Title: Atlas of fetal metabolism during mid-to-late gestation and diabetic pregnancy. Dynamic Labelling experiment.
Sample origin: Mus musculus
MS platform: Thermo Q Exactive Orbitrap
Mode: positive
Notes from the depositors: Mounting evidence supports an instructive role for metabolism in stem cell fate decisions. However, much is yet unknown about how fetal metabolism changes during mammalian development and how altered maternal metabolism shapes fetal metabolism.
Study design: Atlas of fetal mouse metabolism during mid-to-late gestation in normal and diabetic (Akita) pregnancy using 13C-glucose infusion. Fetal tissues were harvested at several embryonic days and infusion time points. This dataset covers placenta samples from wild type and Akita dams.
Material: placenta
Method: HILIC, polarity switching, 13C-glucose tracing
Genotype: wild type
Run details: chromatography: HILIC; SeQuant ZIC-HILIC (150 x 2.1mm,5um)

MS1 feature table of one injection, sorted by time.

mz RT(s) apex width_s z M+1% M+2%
154.0971 158 8.3e3 27 - - -
226.0816 158 6.3e3 47 - - -
314.0167 158 6.0e3 37 - - -
316.1872 158 5.5e3 77 - - -
344.2270 158 5.5e3 21 - - -
456.7976 158 5.1e3 24 - - -
332.1843 158 4.2e3 66 - - -
175.0474 161 3.8e4 24 - - -
119.0604 161 2.2e4 17 - - -
79.0416 161 1.7e4 14 - - -
170.0921 161 1.7e4 34 - - -
112.0760 161 1.5e4 44 - - -
177.0656 161 1.1e4 17 - - -
445.1183 161 7.7e3 109 - - -
108.0446 161 7.5e3 31 - - -
82.9453 161 6.8e3 31 - - -
128.1432 161 6.1e3 56 - - -
188.0702 161 6.0e3 17 - - -
171.1087 161 5.5e3 34 - - -
280.1535 161 4.8e3 40 - - -
87.0444 161 4.7e3 20 - - -
213.1842 161 4.5e3 34 - - -
96.0797 161 4.5e3 27 - - -
415.2100 161 4.2e3 70 - - -
247.1663 161 3.9e3 27 - - -
181.0968 161 3.8e3 34 - - -
112.1081 165 3.9e4 66 - - -
206.0808 165 3.0e4 24 - - -
123.0703 165 1.3e4 17 - - -
97.0400 165 7.1e3 14 - - -
122.0600 165 6.8e3 126 - - -
147.0761 168 1.8e4 27 - - -
169.0606 168 8.3e3 46 - - -
420.3175 168 7.5e3 126 - - -
294.9381 168 5.3e3 17 - - -
252.1082 168 4.4e3 20 - - -
168.0652 172 3.7e4 27 1 9 -
250.0926 172 9.0e3 17 - - -
156.9481 172 6.8e3 23 - - -
117.1022 172 6.2e3 116 - - -
148.9819 172 5.6e3 17 - - -
235.0118 172 5.4e3 30 - - -
88.0397 172 4.8e3 53 - - -
88.0760 175 8.6e4 20 - - -
134.0598 175 5.4e4 13 - - -
150.0547 175 3.3e4 27 - - -
174.1485 175 8.7e3 34 - - -
246.1443 175 4.5e3 33 - - -
254.1014 175 4.5e3 41 - - -
88.0219 178 8.2e4 30 - - -
124.0391 178 2.3e4 40 - - -
254.1167 178 1.8e4 27 - - -
300.1796 178 9.3e3 54 - - -
178.0529 178 7.0e3 37 - - -
200.0912 178 6.2e3 43 - - -
176.0915 178 4.9e3 53 - - -
227.1386 178 4.7e3 33 - - -
169.1331 178 4.6e3 29 - - -
290.1589 178 4.2e3 37 - - -
266.1379 181 8.0e4 37 1 16 -
244.1537 181 7.1e4 37 1 13 8
202.1069 181 4.3e4 30 1 15 -
192.0862 181 2.0e4 39 - - -
154.0608 181 2.0e4 30 - - -
171.0761 181 2.0e4 39 - - -
248.1274 181 1.6e4 30 - - -
182.0557 181 1.4e4 33 - - -
109.0319 181 9.6e3 17 - - -
246.1136 181 9.3e3 23 - - -
264.0810 181 7.4e3 57 - - -
182.0479 181 7.3e3 33 - - -
208.1330 181 6.7e3 27 - - -
176.0291 181 6.1e3 27 - - -
235.1635 181 5.4e3 33 - - -
72.0449 181 5.1e3 39 - - -
308.0842 181 5.1e3 16 - - -
233.1515 181 4.7e3 23 - - -
171.1011 181 4.4e3 33 - - -
175.1075 181 4.3e3 30 - - -
286.1024 181 4.2e3 17 - - -
270.1329 181 4.0e3 33 - - -
151.0751 181 4.0e3 53 - - -
103.0868 181 3.3e3 30 - - -
132.0653 185 5.9e4 46 1 8 -
90.0553 185 5.2e4 36 - - -
95.0607 185 4.8e4 105 - - -
215.0478 185 1.3e4 39 - - -
290.1953 185 1.2e4 33 - - -
206.1172 185 1.1e4 30 - - -
188.0373 185 8.0e3 36 - - -
245.0583 185 7.2e3 29 - - -
232.1417 185 7.2e3 29 - - -
117.0547 185 6.8e3 16 - - -
156.0652 185 6.7e3 66 - - -
273.0447 185 6.6e3 20 - - -
114.1278 185 6.6e3 60 - - -
255.1443 185 6.4e3 27 - - -
134.0809 185 6.1e3 23 - - -
99.0443 185 5.8e3 83 - - -
267.0079 185 5.8e3 13 - - -
179.1256 185 5.7e3 46 - - -
196.0800 185 5.4e3 49 - - -
238.1067 185 5.4e3 40 - - -
157.0856 185 4.8e3 79 - - -
467.9859 185 4.4e3 49 - - -
162.0546 185 4.1e3 23 - - -
195.0965 185 4.1e3 13 - - -
136.0867 185 4.1e3 43 - - -
186.0757 185 4.0e3 23 - - -
166.1071 185 3.8e3 16 - - -
167.1540 185 3.5e3 36 - - -
151.0612 188 7.9e4 29 - - -
319.1641 188 2.2e4 33 - - -
113.0710 188 1.5e4 26 - - -
310.1639 188 1.3e4 39 - - -
305.0846 188 1.2e4 26 - - -
162.9974 188 1.1e4 26 - - -
258.9358 188 8.7e3 96 - - -
180.0876 188 6.8e3 29 - - -
290.8832 188 6.4e3 53 - - -
324.9071 188 5.8e3 73 - - -
423.9596 188 5.7e3 56 - - -
214.0683 188 5.0e3 26 - - -
98.9844 188 4.7e3 56 - - -
298.1638 188 4.5e3 26 - - -
123.9643 188 3.5e3 26 - - -
202.1797 191 7.6e4 26 1 12 -
239.1019 191 2.2e4 23 - - -
126.0218 191 1.6e4 29 - - -
288.1796 191 1.1e4 43 - - -
283.1027 191 1.1e4 26 - - -
312.1293 191 7.6e3 26 - - -
346.2211 191 7.2e3 52 - - -
168.0322 191 5.9e3 23 - - -
377.1442 191 5.2e3 26 - - -
402.0143 191 4.6e3 33 - - -
234.1605 195 5.3e4 36 - - -
211.9959 195 1.2e4 29 - - -
631.8014 195 1.2e4 16 - - -
249.0102 195 4.1e3 19 - - -
205.1179 195 3.8e3 23 - - -
160.1329 198 6.1e4 33 1 8 -
113.0346 198 3.5e4 29 - - -
156.9982 198 2.4e4 16 - - -
257.1206 198 1.2e4 39 - - -
232.1660 198 7.9e3 13 - - -
251.0537 198 6.7e3 76 - - -
152.0645 198 6.1e3 19 - - -
253.0925 198 5.5e3 13 - - -
234.0891 198 5.4e3 26 - - -
356.0056 201 1.0e4 45 - - -
152.0703 201 5.6e3 43 - - -
227.1019 201 5.4e3 66 - - -
461.9693 201 5.3e3 16 - - -
264.1257 201 4.2e3 19 - - -
320.1678 201 4.1e3 29 - - -
155.0812 201 4.0e3 13 - - -
421.1722 201 3.8e3 23 - - -
103.0545 204 7.2e4 36 - - -
146.0809 204 1.5e4 53 - - -
174.0757 204 9.0e3 66 - - -
421.9773 204 8.3e3 36 - - -
166.0787 204 7.2e3 19 - - -
231.0835 204 7.0e3 23 - - -
214.0638 204 5.5e3 39 - - -
121.0647 204 3.7e3 26 - - -
112.1083 207 3.8e4 86 - - -
120.0656 207 2.7e4 46 - - -
180.0322 207 9.1e3 23 - - -
258.1077 207 6.4e3 26 - - -
269.1001 207 5.2e3 20 - - -
224.0733 207 5.1e3 26 - - -
206.0395 207 4.9e3 29 - - -
365.1265 207 4.7e3 33 - - -
124.1121 207 3.6e3 26 - - -
81.0452 207 3.0e3 23 - - -
361.1379 211 8.1e3 26 - - -
257.1126 211 7.9e3 26 - - -
112.1188 211 7.7e3 59 - - -
280.0894 211 5.7e3 20 - - -
252.0535 211 5.6e3 16 - - -
135.0027 211 5.1e3 17 - - -
260.1484 211 4.9e3 33 - - -
139.0500 214 3.3e4 26 - - -
214.1433 214 9.3e3 42 - - -
275.1094 214 7.7e3 30 - - -
328.0950 214 7.1e3 16 - - -
302.1588 214 5.3e3 39 - - -
151.0863 214 3.4e3 20 - - -
250.9992 214 3.2e3 16 - - -
175.1478 214 3.1e3 23 - - -
274.1640 217 5.1e4 55 1 14 -
112.9798 217 1.6e4 126 - - -
112.1175 217 1.6e4 73 - - -
164.0373 217 1.1e4 23 - - -
130.1225 217 1.0e4 127 - - -
139.0421 217 8.1e3 17 - - -
226.1068 217 7.9e3 36 - - -
235.1688 217 7.2e3 23 - - -
232.1284 217 5.5e3 17 - - -
